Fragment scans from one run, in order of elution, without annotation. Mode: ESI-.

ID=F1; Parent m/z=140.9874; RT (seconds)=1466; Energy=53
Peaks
(63.284,98.5);(74.103,75.2);(76.112,71.3);
(91.991,100.0);(122.804,85.1);(130.277,78.0)

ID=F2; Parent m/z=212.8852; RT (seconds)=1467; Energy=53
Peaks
(61.988,67.8);(91.992,12.3);(120.900,100.0);
(184.903,12.6)

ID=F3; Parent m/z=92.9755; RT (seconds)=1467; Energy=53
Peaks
(57.082,90.9);(67.883,100.0)

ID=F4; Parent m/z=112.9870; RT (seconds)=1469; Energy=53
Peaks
(68.996,100.0);(112.987,3.0)

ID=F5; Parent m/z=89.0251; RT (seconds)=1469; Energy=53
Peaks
(62.003,2.8);(64.057,2.6);(71.014,3.2);
(87.009,4.0);(89.025,100.0)

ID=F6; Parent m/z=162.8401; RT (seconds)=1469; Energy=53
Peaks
(56.052,3.1);(61.988,21.6);(62.319,3.1);
(84.660,3.5);(94.149,4.0);(102.490,4.0);
(127.459,3.8);(133.277,3.5);(162.840,100.0)

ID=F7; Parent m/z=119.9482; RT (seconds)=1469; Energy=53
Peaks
(53.042,3.4);(58.990,3.4);(61.988,100.0);
(65.987,3.9);(66.093,3.9)

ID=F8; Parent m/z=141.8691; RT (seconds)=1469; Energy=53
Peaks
(51.858,86.3);(53.140,77.6);(56.802,80.2);
(62.512,85.2);(62.590,81.5);(63.627,86.5);
(91.991,100.0);(99.226,89.5);(116.414,91.5)

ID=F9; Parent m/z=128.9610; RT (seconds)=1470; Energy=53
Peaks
(84.944,100.0);(91.990,16.9);(98.919,14.2)

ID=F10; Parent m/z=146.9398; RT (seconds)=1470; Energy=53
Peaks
(61.988,100.0)

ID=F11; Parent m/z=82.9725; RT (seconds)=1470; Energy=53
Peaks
(74.068,100.0);(79.489,87.7)

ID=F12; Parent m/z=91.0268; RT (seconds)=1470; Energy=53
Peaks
(50.781,70.9);(51.131,75.7);(52.605,76.1);
(53.729,69.5);(68.129,78.2);(72.326,91.8);
(75.270,100.0)

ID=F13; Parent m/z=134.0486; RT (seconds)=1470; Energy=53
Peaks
(91.991,31.4);(107.037,45.6);(116.986,26.8);
(134.049,100.0)

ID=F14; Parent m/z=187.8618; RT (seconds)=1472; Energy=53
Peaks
(61.988,100.0);(141.869,61.6);(159.880,40.8);
(187.862,5.1)

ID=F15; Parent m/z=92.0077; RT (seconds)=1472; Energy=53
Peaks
(54.926,90.4);(68.074,94.2);(69.037,92.0);
(74.008,100.0)

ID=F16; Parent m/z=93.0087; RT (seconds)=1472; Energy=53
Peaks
(51.187,62.1);(65.666,68.8);(74.232,72.5);
(75.502,59.5);(76.316,70.5);(86.520,69.1);
(93.011,100.0)

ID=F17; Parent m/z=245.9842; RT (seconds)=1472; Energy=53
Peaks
(61.988,100.0)

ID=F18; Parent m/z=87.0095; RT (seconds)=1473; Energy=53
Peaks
(52.573,75.9);(69.960,69.6);(70.080,79.4);
(72.419,79.6);(74.232,72.0);(74.597,70.9);
(75.114,79.3);(87.010,100.0)

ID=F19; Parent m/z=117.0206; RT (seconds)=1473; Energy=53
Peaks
(53.482,24.7);(73.030,100.0);(83.420,30.9);
(99.927,47.2);(100.429,26.3)

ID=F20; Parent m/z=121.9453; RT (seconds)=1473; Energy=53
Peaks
(51.905,11.9);(61.988,100.0);(91.992,18.3);
(94.031,27.0)

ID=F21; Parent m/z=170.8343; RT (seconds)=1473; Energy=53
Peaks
(50.362,53.2);(119.005,59.9);(126.882,100.0);
(132.191,53.4);(165.857,63.4)

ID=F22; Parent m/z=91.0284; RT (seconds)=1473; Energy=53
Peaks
(51.289,80.9);(53.539,100.0);(55.337,94.3);
(79.757,95.2)

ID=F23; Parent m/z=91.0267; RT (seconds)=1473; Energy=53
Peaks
(55.453,85.8);(75.970,100.0)

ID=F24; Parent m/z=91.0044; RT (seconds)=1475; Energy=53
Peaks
(52.975,69.2);(53.111,77.4);(53.160,76.7);
(55.000,81.0);(58.329,81.0);(59.675,100.0);
(69.332,87.2);(78.255,87.6)

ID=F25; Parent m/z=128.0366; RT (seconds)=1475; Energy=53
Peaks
(52.068,7.5);(62.195,8.0);(63.771,8.2);
(75.502,8.4);(85.505,11.1);(91.989,14.1);
(102.599,9.8);(117.722,9.1);(128.037,100.0)

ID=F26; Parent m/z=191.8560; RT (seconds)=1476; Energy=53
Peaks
(61.988,100.0);(72.009,5.2);(87.031,5.2);
(128.031,5.6);(145.863,56.3);(163.874,36.8)

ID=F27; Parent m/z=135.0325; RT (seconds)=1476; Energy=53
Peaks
(63.918,5.9);(65.014,34.2);(66.010,13.4);
(75.912,5.5);(89.025,17.9);(92.026,100.0);
(110.948,8.1);(128.056,6.2);(133.017,7.2);
(135.033,71.1)

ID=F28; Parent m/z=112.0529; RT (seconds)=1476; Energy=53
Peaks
(53.939,7.9);(62.992,7.7);(78.086,8.1);
(91.087,8.5);(112.053,100.0)

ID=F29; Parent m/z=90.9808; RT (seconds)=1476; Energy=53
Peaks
(55.879,89.5);(65.437,100.0)

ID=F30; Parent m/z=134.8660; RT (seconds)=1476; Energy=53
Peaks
(65.014,38.1);(66.010,18.3);(78.887,7.3);
(89.025,21.5);(89.893,8.6);(92.026,100.0);
(134.867,70.4)

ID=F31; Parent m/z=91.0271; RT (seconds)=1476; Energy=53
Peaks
(50.095,100.0)

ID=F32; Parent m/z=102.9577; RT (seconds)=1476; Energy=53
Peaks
(59.014,76.6);(61.912,92.6);(72.913,79.1);
(85.948,76.5);(91.991,100.0)

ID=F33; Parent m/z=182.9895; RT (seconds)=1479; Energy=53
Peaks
(68.996,100.0);(112.987,26.3)

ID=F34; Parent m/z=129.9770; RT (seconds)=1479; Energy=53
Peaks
(61.988,100.0)

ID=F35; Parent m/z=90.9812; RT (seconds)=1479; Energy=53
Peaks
(51.613,78.0);(54.535,97.4);(54.746,84.2);
(56.143,88.5);(56.897,100.0);(63.866,81.7);
(77.718,88.6);(87.809,89.4)

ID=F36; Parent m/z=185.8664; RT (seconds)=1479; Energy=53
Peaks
(59.898,7.9);(61.988,100.0);(139.874,63.7);
(157.884,42.3)

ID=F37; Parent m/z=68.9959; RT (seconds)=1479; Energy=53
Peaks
(55.670,100.0);(60.492,98.0)

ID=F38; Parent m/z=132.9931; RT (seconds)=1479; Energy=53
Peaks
(68.996,100.0);(71.014,20.4);(103.868,19.4)

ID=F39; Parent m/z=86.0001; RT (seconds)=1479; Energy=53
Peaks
(52.029,25.6);(56.045,27.4);(57.976,24.4);
(66.890,22.7);(69.088,29.3);(72.981,25.2);
(73.915,23.2);(74.941,24.7);(75.031,22.6);
(86.000,100.0)

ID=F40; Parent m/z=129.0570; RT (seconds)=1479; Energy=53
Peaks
(53.812,12.0);(54.890,11.9);(68.709,13.1);
(74.887,11.9);(84.944,100.0);(85.030,13.2);
(87.810,11.4)

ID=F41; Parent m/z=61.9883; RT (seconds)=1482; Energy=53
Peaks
(61.988,100.0)

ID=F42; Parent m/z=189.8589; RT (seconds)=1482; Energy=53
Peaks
(61.988,100.0);(143.866,66.1);(161.877,39.4);
(189.859,5.4)

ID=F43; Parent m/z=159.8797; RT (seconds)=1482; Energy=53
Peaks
(52.972,8.7);(56.995,8.6);(59.045,10.5);
(61.988,89.0);(69.044,10.0);(73.098,10.8);
(91.991,17.6);(141.870,100.0);(159.880,69.7)

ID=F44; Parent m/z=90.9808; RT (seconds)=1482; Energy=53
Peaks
(59.922,100.0);(77.603,98.0)

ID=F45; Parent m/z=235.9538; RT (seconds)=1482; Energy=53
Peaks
(61.988,100.0);(91.992,14.9);(102.979,6.5);
(167.874,7.4);(176.136,7.1);(185.979,7.5);
(190.856,6.5)

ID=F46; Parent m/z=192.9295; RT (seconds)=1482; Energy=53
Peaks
(61.988,60.5);(89.927,41.1);(90.934,100.0);
(149.176,39.1)

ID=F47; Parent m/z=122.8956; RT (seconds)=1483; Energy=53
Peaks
(50.162,65.6);(50.556,70.8);(51.467,80.4);
(57.350,75.0);(61.882,77.0);(68.142,90.4);
(70.149,100.0);(91.907,79.8)

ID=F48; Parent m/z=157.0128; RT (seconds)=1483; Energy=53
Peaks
(50.034,26.6);(55.851,31.1);(58.472,31.3);
(89.025,100.0);(92.799,33.1)

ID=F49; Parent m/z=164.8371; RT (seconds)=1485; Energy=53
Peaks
(56.474,9.4);(70.633,9.8);(71.289,8.4);
(91.991,12.1);(98.364,11.6);(127.088,11.9);
(164.837,100.0)

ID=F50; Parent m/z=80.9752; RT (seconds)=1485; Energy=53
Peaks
(51.516,84.3);(58.501,95.7);(62.949,100.0);
(75.567,83.2)

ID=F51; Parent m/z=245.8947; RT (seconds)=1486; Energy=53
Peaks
(61.988,100.0)

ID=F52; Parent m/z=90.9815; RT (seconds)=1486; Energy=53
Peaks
(59.279,76.2);(62.524,91.0);(65.377,79.3);
(67.164,100.0);(69.784,93.7);(80.270,82.0)

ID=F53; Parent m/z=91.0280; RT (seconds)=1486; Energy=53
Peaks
(55.989,90.3);(64.841,85.8);(67.789,89.0);
(69.556,100.0);(75.316,96.3)

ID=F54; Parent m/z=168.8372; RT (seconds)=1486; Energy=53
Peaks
(56.450,41.4);(61.988,96.3);(72.543,41.5);
(83.258,38.2);(113.764,43.2);(116.819,46.8);
(122.896,100.0);(164.079,42.3)

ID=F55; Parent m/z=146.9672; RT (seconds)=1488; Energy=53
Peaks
(61.988,100.0)

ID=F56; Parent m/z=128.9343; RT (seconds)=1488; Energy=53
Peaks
(54.549,11.1);(81.252,13.4);(84.944,100.0);
(91.990,15.6);(123.670,16.1)

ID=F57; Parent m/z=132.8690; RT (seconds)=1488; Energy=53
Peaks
(51.054,9.6);(68.996,58.7);(78.001,10.2);
(91.991,21.9);(110.006,11.8);(112.987,11.2);
(123.920,10.0);(132.869,100.0)

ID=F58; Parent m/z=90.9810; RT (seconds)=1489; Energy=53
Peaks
(76.280,89.8);(82.698,83.1);(84.854,100.0)

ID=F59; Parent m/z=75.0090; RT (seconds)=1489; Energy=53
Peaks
(57.167,7.3);(59.280,7.6);(59.364,7.8);
(62.575,8.0);(72.613,8.9);(75.009,100.0)

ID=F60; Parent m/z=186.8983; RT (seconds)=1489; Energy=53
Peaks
(61.988,100.0);(91.052,4.4);(91.058,4.9);
(122.896,42.4);(162.024,5.0);(186.898,6.9)

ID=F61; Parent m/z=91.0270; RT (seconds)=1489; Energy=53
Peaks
(50.755,88.0);(53.118,84.1);(56.617,100.0)

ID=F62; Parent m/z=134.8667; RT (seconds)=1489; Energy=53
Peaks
(65.015,36.2);(66.010,18.1);(87.996,11.0);
(89.025,14.7);(91.989,12.3);(92.026,100.0);
(134.867,80.4)

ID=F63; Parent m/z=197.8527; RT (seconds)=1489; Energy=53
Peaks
(53.042,3.1);(61.988,100.0);(68.996,5.5);
(91.988,4.3);(91.993,4.2)

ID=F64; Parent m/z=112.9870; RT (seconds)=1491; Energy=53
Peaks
(68.996,100.0)

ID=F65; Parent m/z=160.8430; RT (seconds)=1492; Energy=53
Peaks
(52.034,2.4);(57.476,2.3);(91.993,6.1);
(104.688,2.9);(160.843,100.0)

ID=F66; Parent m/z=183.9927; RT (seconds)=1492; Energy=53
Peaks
(57.055,6.4);(57.976,14.3);(58.948,5.8);
(66.929,4.9);(68.996,100.0);(69.999,40.3);
(112.987,12.0);(113.990,21.2);(156.881,7.4)

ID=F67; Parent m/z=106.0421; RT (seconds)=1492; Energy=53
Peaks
(54.587,79.2);(60.111,94.3);(63.850,84.1);
(68.162,79.0);(80.841,100.0)

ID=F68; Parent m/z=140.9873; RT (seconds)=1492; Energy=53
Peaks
(59.916,76.2);(70.067,81.0);(91.992,97.5);
(114.886,100.0);(136.070,86.3)

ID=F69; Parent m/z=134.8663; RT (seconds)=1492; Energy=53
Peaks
(59.932,8.5);(65.015,60.2);(66.010,24.5);
(89.025,29.2);(91.991,22.2);(92.026,100.0);
(134.866,86.1)

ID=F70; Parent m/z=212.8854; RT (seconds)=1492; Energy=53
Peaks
(56.914,6.2);(57.925,7.2);(61.988,80.7);
(63.993,6.7);(120.900,100.0);(164.201,8.2)

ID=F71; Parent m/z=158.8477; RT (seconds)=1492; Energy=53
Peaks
(63.601,63.8);(68.377,67.0);(68.590,58.8);
(77.974,62.9);(89.926,68.2);(126.710,58.5);
(158.849,100.0)

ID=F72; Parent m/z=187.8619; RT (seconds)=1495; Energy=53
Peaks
(61.988,100.0);(141.869,66.9);(159.880,43.6);
(187.862,7.2)

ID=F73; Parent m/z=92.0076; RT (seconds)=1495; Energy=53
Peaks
(56.966,86.4);(57.476,68.3);(65.830,75.0);
(69.350,100.0);(70.379,75.5);(75.469,79.7);
(83.262,79.8);(85.783,87.0)

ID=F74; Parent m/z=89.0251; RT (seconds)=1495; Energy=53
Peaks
(56.207,2.2);(61.643,2.1);(63.537,2.4);
(71.014,4.4);(85.976,2.4);(89.025,100.0)

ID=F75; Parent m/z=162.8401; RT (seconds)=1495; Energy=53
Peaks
(61.988,19.1);(66.088,2.7);(76.977,3.1);
(85.009,3.0);(162.840,100.0)

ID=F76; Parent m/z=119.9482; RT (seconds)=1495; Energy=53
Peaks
(61.988,100.0);(62.120,3.0);(89.942,3.9)

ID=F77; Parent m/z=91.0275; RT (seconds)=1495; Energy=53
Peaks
(54.085,93.2);(55.269,86.3);(55.600,83.1);
(63.242,89.9);(75.944,91.0);(76.430,100.0);
(87.196,98.6)

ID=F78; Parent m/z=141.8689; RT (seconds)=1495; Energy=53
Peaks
(50.878,86.7);(60.756,78.8);(64.062,74.7);
(88.163,87.0);(89.547,84.0);(90.553,84.9);
(99.173,100.0);(102.009,98.4);(109.845,89.3)

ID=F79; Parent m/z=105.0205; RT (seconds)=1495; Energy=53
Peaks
(50.296,8.4);(58.027,8.5);(59.014,100.0);
(67.887,9.4);(68.319,11.7);(99.252,12.5)

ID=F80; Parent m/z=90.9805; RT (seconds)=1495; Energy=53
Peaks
(50.364,85.6);(76.012,91.8);(82.348,100.0)

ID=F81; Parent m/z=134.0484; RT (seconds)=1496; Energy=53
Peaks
(70.573,30.2);(85.247,30.8);(87.039,29.7);
(107.038,52.2);(118.710,33.6);(134.049,100.0)

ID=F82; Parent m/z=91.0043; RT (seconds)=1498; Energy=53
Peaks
(56.305,83.0);(61.316,82.8);(87.172,100.0)

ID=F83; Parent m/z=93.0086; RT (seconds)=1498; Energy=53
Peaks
(50.706,60.8);(63.490,72.1);(65.015,100.0);
(75.145,69.1);(93.010,85.3)

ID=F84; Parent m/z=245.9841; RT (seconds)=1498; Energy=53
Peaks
(61.988,100.0)

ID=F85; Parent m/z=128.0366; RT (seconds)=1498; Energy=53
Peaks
(75.971,8.6);(91.991,16.3);(107.918,9.0);
(128.037,100.0)

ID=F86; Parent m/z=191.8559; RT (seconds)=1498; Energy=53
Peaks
(55.935,4.1);(60.935,3.8);(61.988,100.0);
(145.863,55.3);(163.874,35.3)

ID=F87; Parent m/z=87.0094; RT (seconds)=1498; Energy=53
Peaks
(52.551,90.7);(64.340,97.5);(66.705,95.8);
(68.243,100.0);(69.402,86.5);(87.009,86.1)

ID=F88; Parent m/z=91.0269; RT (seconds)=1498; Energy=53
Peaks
(55.808,73.6);(76.242,100.0);(86.291,75.2);
(86.732,81.8);(88.084,75.3)

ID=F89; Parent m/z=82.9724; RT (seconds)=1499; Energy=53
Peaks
(51.482,87.2);(52.798,90.5);(52.930,86.8);
(56.360,89.8);(59.362,85.1);(80.497,100.0)

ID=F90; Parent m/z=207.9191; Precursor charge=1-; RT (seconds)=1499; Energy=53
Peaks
(55.723,8.2);(61.988,100.0);(63.853,9.9);
(88.892,11.2);(93.763,10.7);(97.937,12.6);
(185.423,12.6)

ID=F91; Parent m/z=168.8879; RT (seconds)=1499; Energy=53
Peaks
(59.023,38.6);(61.988,95.5);(91.992,48.3);
(119.109,50.0);(122.895,100.0)

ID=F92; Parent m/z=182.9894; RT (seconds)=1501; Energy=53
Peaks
(68.996,100.0);(112.987,26.5)

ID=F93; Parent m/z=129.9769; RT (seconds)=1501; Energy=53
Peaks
(61.988,100.0)

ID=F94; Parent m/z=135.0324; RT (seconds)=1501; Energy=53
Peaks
(54.069,7.8);(65.015,35.2);(66.010,16.5);
(89.025,23.0);(91.989,9.7);(92.026,100.0);
(135.033,77.7)

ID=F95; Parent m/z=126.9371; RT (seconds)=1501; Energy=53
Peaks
(50.340,8.8);(56.191,9.1);(64.531,8.2);
(79.774,9.0);(80.488,8.8);(82.947,100.0)

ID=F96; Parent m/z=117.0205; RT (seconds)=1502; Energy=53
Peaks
(55.935,20.5);(73.030,100.0);(99.927,57.5);
(117.020,25.9)

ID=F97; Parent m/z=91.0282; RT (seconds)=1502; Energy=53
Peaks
(53.807,82.1);(56.477,90.4);(56.619,89.0);
(66.219,100.0);(78.126,84.4);(80.499,85.1)

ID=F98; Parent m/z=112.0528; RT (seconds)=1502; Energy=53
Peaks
(75.715,9.2);(112.053,100.0)

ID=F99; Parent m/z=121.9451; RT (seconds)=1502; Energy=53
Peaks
(61.857,10.1);(61.988,100.0);(63.385,9.2);
(80.706,12.7);(91.990,15.6);(94.031,12.2)

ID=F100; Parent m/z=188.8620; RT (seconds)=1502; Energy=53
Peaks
(61.988,100.0);(67.910,7.6);(81.067,6.9);
(91.989,9.4);(124.893,28.2);(142.870,33.0);
(160.881,9.7);(182.930,9.4)

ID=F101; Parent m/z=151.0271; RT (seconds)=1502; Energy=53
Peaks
(91.992,74.6);(108.021,78.9);(109.864,63.7);
(151.027,100.0)

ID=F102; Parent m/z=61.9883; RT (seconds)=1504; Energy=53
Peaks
(61.988,100.0)

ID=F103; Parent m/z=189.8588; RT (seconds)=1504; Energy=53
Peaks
(61.988,100.0);(143.867,58.2);(161.877,38.8);
(189.859,5.6)

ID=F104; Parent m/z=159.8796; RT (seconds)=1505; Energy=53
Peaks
(61.988,94.4);(76.102,9.7);(91.993,11.6);
(141.869,100.0);(146.873,9.4);(159.880,73.9)

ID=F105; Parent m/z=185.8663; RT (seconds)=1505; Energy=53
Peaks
(61.988,100.0);(82.913,6.0);(91.993,10.2);
(139.874,73.4);(157.884,46.9)

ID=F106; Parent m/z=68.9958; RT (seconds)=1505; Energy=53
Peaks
(50.819,100.0)

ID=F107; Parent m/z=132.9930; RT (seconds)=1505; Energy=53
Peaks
(51.931,11.6);(68.996,100.0);(81.918,15.3);
(89.081,16.6)

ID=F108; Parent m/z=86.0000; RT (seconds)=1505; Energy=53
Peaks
(57.315,21.0);(63.306,18.8);(69.621,16.7);
(72.820,17.2);(86.000,100.0)

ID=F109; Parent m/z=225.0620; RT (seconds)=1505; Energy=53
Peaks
(61.988,99.1);(81.090,17.8);(87.926,25.9);
(93.874,16.9);(103.921,19.8);(104.929,100.0);
(110.844,16.5);(208.063,18.9)

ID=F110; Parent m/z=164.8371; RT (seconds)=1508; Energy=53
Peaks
(65.999,8.8);(78.960,9.8);(91.991,14.1);
(100.992,9.1);(164.837,100.0)

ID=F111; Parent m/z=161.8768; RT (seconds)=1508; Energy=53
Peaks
(52.384,13.5);(114.716,17.0);(143.866,100.0);
(161.877,60.1)

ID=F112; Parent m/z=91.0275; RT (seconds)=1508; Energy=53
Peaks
(60.092,85.0);(75.663,100.0);(88.748,88.1)

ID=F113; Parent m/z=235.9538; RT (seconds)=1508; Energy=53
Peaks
(58.650,5.6);(61.988,100.0);(77.149,5.7);
(91.992,11.5);(94.632,5.6);(205.715,7.8)

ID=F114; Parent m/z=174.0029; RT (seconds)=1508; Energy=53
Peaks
(52.247,8.9);(54.430,9.3);(55.121,8.5);
(61.988,100.0);(65.649,9.6);(89.460,10.2);
(91.992,30.8);(116.364,10.2);(121.435,10.5);
(125.450,10.5)

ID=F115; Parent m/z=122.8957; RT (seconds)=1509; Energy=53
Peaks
(51.186,70.8);(51.532,78.2);(53.027,85.3);
(58.368,89.3);(63.358,83.8);(66.479,96.1);
(93.872,100.0)

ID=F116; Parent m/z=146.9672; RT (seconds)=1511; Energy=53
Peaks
(61.988,100.0)

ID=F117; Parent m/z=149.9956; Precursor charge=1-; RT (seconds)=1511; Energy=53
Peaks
(55.265,63.9);(58.215,65.1);(106.006,80.5);
(149.996,100.0)

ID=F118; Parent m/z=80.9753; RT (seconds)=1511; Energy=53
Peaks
(52.303,95.6);(54.185,89.2);(66.875,78.8);
(68.177,93.2);(68.443,100.0)

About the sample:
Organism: Mus musculus
Mass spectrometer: Thermo Q Exactive Orbitrap
Time: 4 h after injection
Material: duodenum intestinal content
Treatment: intracerebroventricular leptin
Dose: 3 µg per mouse
Sample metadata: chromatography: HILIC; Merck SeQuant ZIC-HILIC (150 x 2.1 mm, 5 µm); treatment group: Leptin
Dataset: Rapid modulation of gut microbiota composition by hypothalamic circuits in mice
